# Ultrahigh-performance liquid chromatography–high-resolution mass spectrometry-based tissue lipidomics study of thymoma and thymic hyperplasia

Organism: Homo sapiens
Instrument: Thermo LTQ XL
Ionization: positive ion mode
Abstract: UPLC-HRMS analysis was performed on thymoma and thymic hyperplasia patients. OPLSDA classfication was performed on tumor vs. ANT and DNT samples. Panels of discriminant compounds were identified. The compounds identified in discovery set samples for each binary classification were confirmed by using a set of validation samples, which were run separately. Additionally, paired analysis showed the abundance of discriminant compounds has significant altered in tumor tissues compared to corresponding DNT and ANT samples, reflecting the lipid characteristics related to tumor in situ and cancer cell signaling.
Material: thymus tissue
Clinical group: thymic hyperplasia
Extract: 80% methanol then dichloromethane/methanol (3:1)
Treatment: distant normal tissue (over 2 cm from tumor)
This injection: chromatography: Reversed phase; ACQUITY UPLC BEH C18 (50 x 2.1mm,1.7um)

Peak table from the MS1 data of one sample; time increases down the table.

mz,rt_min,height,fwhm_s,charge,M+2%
880.756,15.32,5.3e3,17,-,-
892.781,15.32,4.0e3,10,-,-
374.362,15.32,3.8e3,18,-,-
985.822,15.32,3.7e3,48,-,-
937.765,15.32,3.4e3,34,-,-
909.712,15.32,3.2e3,12,-,-
429.274,15.32,3.1e3,10,-,-
610.615,15.32,3.0e3,33,-,-
832.702,15.32,3.0e3,22,-,-
145.169,15.33,6.8e4,135,-,-
958.804,15.33,3.4e4,13,1,-
904.758,15.33,3.1e4,12,1,-
930.774,15.33,2.8e4,11,-,-
760.642,15.33,1.4e4,37,-,-
862.746,15.33,1.3e4,32,1,-
597.599,15.33,9.7e3,56,-,-
813.681,15.33,7.7e3,16,-,-
874.650,15.33,6.5e3,15,1,-
878.741,15.33,6.1e3,11,1,-
994.860,15.33,5.8e3,13,1,-
962.778,15.33,5.7e3,32,-,-
668.653,15.33,5.2e3,26,1,-
911.733,15.33,3.8e3,8,-,-
835.719,15.33,2.9e3,33,-,-
960.820,15.35,2.6e4,13,1,-
965.796,15.35,8.3e3,22,-,-
856.712,15.35,6.2e3,13,1,39
664.658,15.35,4.2e3,13,-,-
636.627,15.37,3.6e4,6,1,-
992.825,15.37,7.5e3,35,-,-
681.684,15.37,6.3e3,6,1,-
936.822,15.37,6.2e3,7,-,-
853.723,15.37,4.5e3,16,-,-
861.734,15.37,3.8e3,41,-,-
101.868,15.39,6.7e3,5,-,-
804.680,15.39,6.6e3,6,1,-
880.712,15.39,5.3e3,8,1,-
722.627,15.39,4.3e3,22,-,-
647.556,15.40,8.5e3,13,1,-
196.871,15.40,8.4e3,14,-,-
272.938,15.40,5.0e3,76,-,-
732.829,15.40,5.0e3,11,1,-
893.718,15.40,3.9e3,17,1,-
986.837,15.40,3.8e3,10,1,-
607.563,15.40,3.5e3,5,-,-
670.633,15.42,6.2e4,10,1,7
143.154,15.42,1.0e4,59,-,-
984.819,15.42,6.1e3,11,-,-
668.617,15.42,6.0e3,16,-,-
104.758,15.42,5.3e3,6,-,-
695.537,15.42,4.0e3,14,-,-
963.781,15.42,3.9e3,29,-,-
101.644,15.42,3.0e3,7,-,-
684.612,15.44,3.4e4,17,1,8
715.585,15.44,9.5e3,26,1,-
919.734,15.44,4.6e3,13,1,-
748.644,15.44,3.7e3,14,-,-
158.117,15.44,3.0e3,61,-,-
712.643,15.46,4.4e4,11,-,-
886.747,15.46,1.9e4,15,-,-
223.148,15.46,7.8e3,132,-,-
660.661,15.46,3.5e3,7,-,-
826.710,15.46,3.2e3,6,-,-
379.000,15.49,7.8e3,79,-,-
608.632,15.49,7.3e3,7,1,-
669.620,15.49,2.9e3,20,-,-
679.706,15.51,4.7e4,6,1,6
874.321,15.51,1.9e4,8,1,44
710.627,15.51,1.6e4,16,1,-
602.584,15.51,3.0e3,26,-,-
707.737,15.51,2.9e3,4,-,-
940.794,15.53,3.9e4,14,1,-
736.643,15.53,3.1e4,8,1,-
887.751,15.53,1.1e4,15,-,-
151.096,15.53,5.3e3,6,-,-
273.493,15.53,5.1e3,15,-,-
457.434,15.53,3.2e3,37,-,-
782.685,15.53,3.0e3,48,-,-
764.675,15.54,5.5e4,7,1,9
171.149,15.54,4.2e4,464,-,-
912.762,15.54,2.0e4,13,-,-
739.661,15.54,1.1e4,11,-,-
872.707,15.54,8.4e3,8,1,-
836.731,15.54,6.6e3,51,-,-
121.124,15.54,5.8e3,4,-,-
846.691,15.54,5.1e3,6,1,-
842.704,15.54,3.4e3,17,-,-
775.662,15.54,3.3e3,35,-,-
1008.307,15.58,6.1e4,6,1,66
108.921,15.58,3.1e4,5,-,-
109.033,15.58,2.7e4,5,-,-
109.144,15.58,2.5e4,5,-,-
198.745,15.58,5.9e3,55,-,-
1031.286,15.58,3.7e3,4,1,-
903.782,15.58,3.1e3,8,-,-
843.730,15.60,6.8e4,7,1,10
744.651,15.60,1.9e4,10,-,-
196.868,15.60,7.7e3,11,-,-
647.456,15.60,6.1e3,22,1,-
676.658,15.60,5.0e3,7,-,-
